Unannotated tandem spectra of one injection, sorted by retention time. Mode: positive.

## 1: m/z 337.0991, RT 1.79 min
289.197 4
329.178 6
334.969 3
337.099 100

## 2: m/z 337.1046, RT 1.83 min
195.149 21
335.219 10
335.261 9
337.102 100

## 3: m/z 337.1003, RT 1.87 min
197.787 3
337.102 100

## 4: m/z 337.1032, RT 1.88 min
126.068 4
333.826 3
337.099 100

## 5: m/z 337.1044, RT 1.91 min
151.083 84
247.033 100
301.221 44

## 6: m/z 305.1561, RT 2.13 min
89.021 19
137.047 21
137.057 21
155.040 12
239.066 5
303.095 16
305.153 100

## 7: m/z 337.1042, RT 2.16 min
198.130 40
314.668 38
335.170 100

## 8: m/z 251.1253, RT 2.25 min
82.960 6
115.141 7
125.123 20
165.911 5
209.114 17
221.059 16
251.127 100

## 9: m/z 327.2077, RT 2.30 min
87.046 30
92.968 37
107.046 35
133.086 100
134.091 42
177.116 50
241.143 38
254.150 32
283.186 20
283.268 30

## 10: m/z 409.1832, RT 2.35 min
221.086 12
253.115 9
276.804 5
287.066 16
297.179 9
327.135 13
365.141 12
391.184 21
409.185 100

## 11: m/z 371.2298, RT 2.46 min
111.043 38
133.082 67
134.098 32
177.116 100
233.251 32
242.985 40
283.161 33
285.114 35
307.096 36
369.195 43

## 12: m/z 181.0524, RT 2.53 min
93.073 16
103.043 14
121.097 5
123.086 20
163.068 20
181.053 100

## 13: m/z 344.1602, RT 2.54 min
105.042 25
141.080 20
163.077 100
164.028 18
164.066 15
175.077 13
181.033 14
213.120 15
306.751 16
325.154 24

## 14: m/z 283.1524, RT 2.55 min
127.111 13
135.053 15
171.125 15
195.164 12
247.088 15
247.248 20
265.133 14
267.152 12
281.024 16
283.149 100

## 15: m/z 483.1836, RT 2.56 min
137.067 69
163.036 71
163.059 48
225.099 47
283.151 50
297.098 60
309.106 54
315.178 53
367.101 100
463.201 61

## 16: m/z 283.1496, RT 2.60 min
99.081 9
170.059 9
199.145 10
205.190 10
247.239 13
259.034 10
265.142 17
265.250 20
281.146 19
283.150 100

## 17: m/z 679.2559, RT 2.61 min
163.077 14
247.078 8
303.095 9
337.059 11
337.093 23
338.096 12
364.094 7
365.134 100
366.133 13
383.157 7

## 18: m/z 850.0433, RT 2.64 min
310.074 20
316.073 19
336.984 22
339.917 24
563.992 28
807.888 43
807.952 47
808.011 100
809.000 27
850.055 54

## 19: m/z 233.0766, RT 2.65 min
143.112 12
177.113 11
187.112 6
199.115 14
214.102 10
217.135 13
230.218 12
233.078 100

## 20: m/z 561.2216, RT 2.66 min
167.055 10
185.010 8
194.982 8
213.041 17
231.056 18
249.063 25
321.089 9
337.119 11
387.136 100
388.135 30

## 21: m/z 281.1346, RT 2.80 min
108.045 10
143.100 8
211.079 6
222.126 8
225.114 10
247.122 9
265.163 12
265.205 12
266.970 8
281.137 100

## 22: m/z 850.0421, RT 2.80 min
178.051 15
257.938 14
267.092 16
438.227 18
563.996 20
675.982 18
676.012 22
807.993 100
809.003 35
809.057 14

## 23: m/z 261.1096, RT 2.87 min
117.030 45
143.102 53
168.919 44
179.107 51
197.107 45
207.136 63
242.022 100
243.125 72
244.142 95
245.221 71

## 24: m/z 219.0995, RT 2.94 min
125.059 17
131.086 13
158.081 15
160.058 12
173.122 17
174.063 17
186.057 16
189.088 24
215.015 16
219.096 100

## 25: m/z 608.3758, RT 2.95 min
133.083 15
267.158 100
293.136 24
295.128 17
295.156 25
337.072 20
337.096 19
365.115 21
365.141 15
591.360 30

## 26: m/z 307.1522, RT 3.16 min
93.060 9
149.062 10
182.078 6
192.004 6
204.999 7
287.146 5
289.099 6
289.125 5
291.209 7
307.150 100

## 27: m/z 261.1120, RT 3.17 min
105.070 21
165.120 14
179.064 22
189.110 29
192.098 21
207.136 15
225.109 15
225.150 42
245.128 15
261.115 100

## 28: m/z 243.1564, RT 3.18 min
133.103 80
139.109 82
143.118 74
147.108 77
160.975 100
165.095 63
183.143 76
191.107 77
191.133 77
209.124 94

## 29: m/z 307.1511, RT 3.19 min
125.094 8
181.095 10
197.128 10
229.136 9
231.050 6
248.093 10
252.204 10
290.090 8
305.109 7
307.153 100

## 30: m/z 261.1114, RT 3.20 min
123.108 26
141.092 32
143.103 40
165.101 26
165.131 26
183.129 69
225.149 38
242.138 17
243.126 33
243.160 100

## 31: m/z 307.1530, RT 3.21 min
117.075 14
151.073 19
171.082 14
181.051 13
231.118 12
273.139 14
284.163 13
289.216 12
293.117 13
307.154 100

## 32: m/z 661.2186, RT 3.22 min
177.044 22
179.075 12
181.049 100
301.103 15
319.070 12
319.118 28
335.131 14
343.102 17
349.170 13
351.182 16

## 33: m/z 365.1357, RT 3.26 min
135.083 8
181.044 6
183.105 6
201.128 7
241.060 7
243.088 6
331.164 6
346.213 6
349.193 16
365.132 100

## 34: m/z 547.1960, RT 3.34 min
181.047 8
211.094 8
233.078 28
254.016 7
259.064 7
337.020 9
337.102 100
338.106 37
339.115 10
347.151 8

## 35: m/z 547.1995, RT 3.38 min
183.116 5
232.177 6
233.077 15
275.112 7
293.124 5
315.161 5
337.107 100
337.161 6
338.104 23
339.091 6

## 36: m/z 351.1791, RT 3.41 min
135.081 16
183.097 16
235.089 58
266.152 14
293.133 14
333.195 17
334.214 14
349.150 18
349.179 39
351.180 100

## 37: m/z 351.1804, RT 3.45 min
143.077 47
160.087 75
235.097 100
251.083 49
251.135 43
267.159 45
293.133 97
349.098 42
349.165 51
349.196 74

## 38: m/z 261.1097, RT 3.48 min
86.097 11
137.060 10
139.109 10
165.083 12
183.143 9
209.052 9
225.152 25
242.185 9
244.171 11
261.111 100

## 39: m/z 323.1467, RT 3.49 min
161.066 81
166.975 63
181.090 64
183.109 73
245.151 100
265.139 85
287.126 68
290.128 82
321.146 94
321.173 98

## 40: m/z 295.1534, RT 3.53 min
104.992 11
105.030 15
149.062 40
211.039 12
211.096 100
229.109 10
255.229 9
277.099 10
279.133 13
295.151 33

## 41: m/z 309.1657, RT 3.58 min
165.081 19
169.094 13
193.125 11
222.201 11
245.006 10
265.145 10
293.219 9
307.122 11
307.189 9
309.168 100

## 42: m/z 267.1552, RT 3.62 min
146.110 15
183.092 18
189.148 18
190.075 16
191.079 15
197.068 19
207.213 16
219.085 20
249.141 14
267.152 100

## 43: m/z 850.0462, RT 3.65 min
189.131 11
227.138 11
471.963 13
675.878 11
676.001 16
807.928 28
807.999 100
808.953 12
809.012 18
810.018 12

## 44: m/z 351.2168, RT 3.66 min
101.061 61
149.055 62
175.109 63
179.139 57
252.084 58
271.189 49
333.088 85
333.209 59
349.188 73
349.205 100

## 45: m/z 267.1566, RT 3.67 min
99.042 16
105.065 16
181.967 14
189.086 12
191.065 17
205.085 14
218.056 17
239.152 17
249.150 13
267.154 100

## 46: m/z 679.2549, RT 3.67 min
95.049 5
335.185 10
337.105 38
338.103 7
363.184 5
365.133 100
366.137 13
367.128 6
367.181 6
367.216 6

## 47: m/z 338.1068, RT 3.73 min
87.063 7
96.095 7
100.085 9
165.126 8
195.082 8
206.016 8
265.149 7
294.214 8
303.160 9
338.105 100

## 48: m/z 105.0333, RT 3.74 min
104.838 5
105.033 100
105.076 11

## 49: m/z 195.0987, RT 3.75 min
163.033 13
195.100 100

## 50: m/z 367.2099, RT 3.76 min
99.037 7
110.013 7
187.137 8
195.095 36
213.123 8
229.118 7
267.158 9
365.013 7
365.141 100
365.184 35

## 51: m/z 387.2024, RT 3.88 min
99.038 69
103.059 68
173.018 75
191.059 72
243.107 100
271.094 72
309.170 89
367.202 86
385.155 88
385.286 76

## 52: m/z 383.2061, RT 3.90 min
99.044 100
119.092 35
121.110 43
141.091 49
167.072 54
253.104 43
259.132 47
365.204 36
381.182 90
381.229 48

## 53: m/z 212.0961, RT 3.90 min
95.088 12
97.094 8
105.032 54
119.077 8
135.113 9
149.060 100
150.061 12
160.997 11
175.152 8
176.148 11

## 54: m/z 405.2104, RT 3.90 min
163.076 30
199.096 22
217.112 24
227.128 100
228.130 24
245.106 18
245.141 26
339.220 19
387.209 86
388.196 23

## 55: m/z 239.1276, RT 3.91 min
83.082 18
83.892 15
105.034 36
127.149 20
129.963 18
163.052 32
163.074 100
198.143 20
205.164 17
221.099 22

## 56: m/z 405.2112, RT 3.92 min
107.049 56
163.074 55
169.088 35
199.077 35
217.094 37
227.131 61
245.137 75
385.229 62
387.193 100
388.204 40

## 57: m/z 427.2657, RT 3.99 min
127.110 12
163.109 12
183.100 17
287.141 12
349.199 18
351.174 12
393.205 12
410.206 12
425.205 14
427.267 100

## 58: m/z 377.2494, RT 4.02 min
149.065 45
156.103 41
207.123 37
217.150 62
245.140 43
267.178 44
312.145 34
359.222 100
375.137 55
375.177 80

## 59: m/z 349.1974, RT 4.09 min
183.099 7
193.122 8
195.100 8
207.153 6
209.110 10
258.102 10
293.211 10
315.202 7
333.214 7
349.195 100

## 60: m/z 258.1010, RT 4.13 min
141.065 16
160.970 22
163.078 100
164.081 56
179.007 18
197.007 22
215.027 63
240.106 24
240.135 58
241.130 17

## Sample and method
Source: Homo sapiens
Mass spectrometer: maXis
Sample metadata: extract: 80% methanol; treatment: decomposition of donor body outdoors; clinical group: deceased; material: skin swab; method: reverse phase C18, positive ESI, maXis II
Dataset: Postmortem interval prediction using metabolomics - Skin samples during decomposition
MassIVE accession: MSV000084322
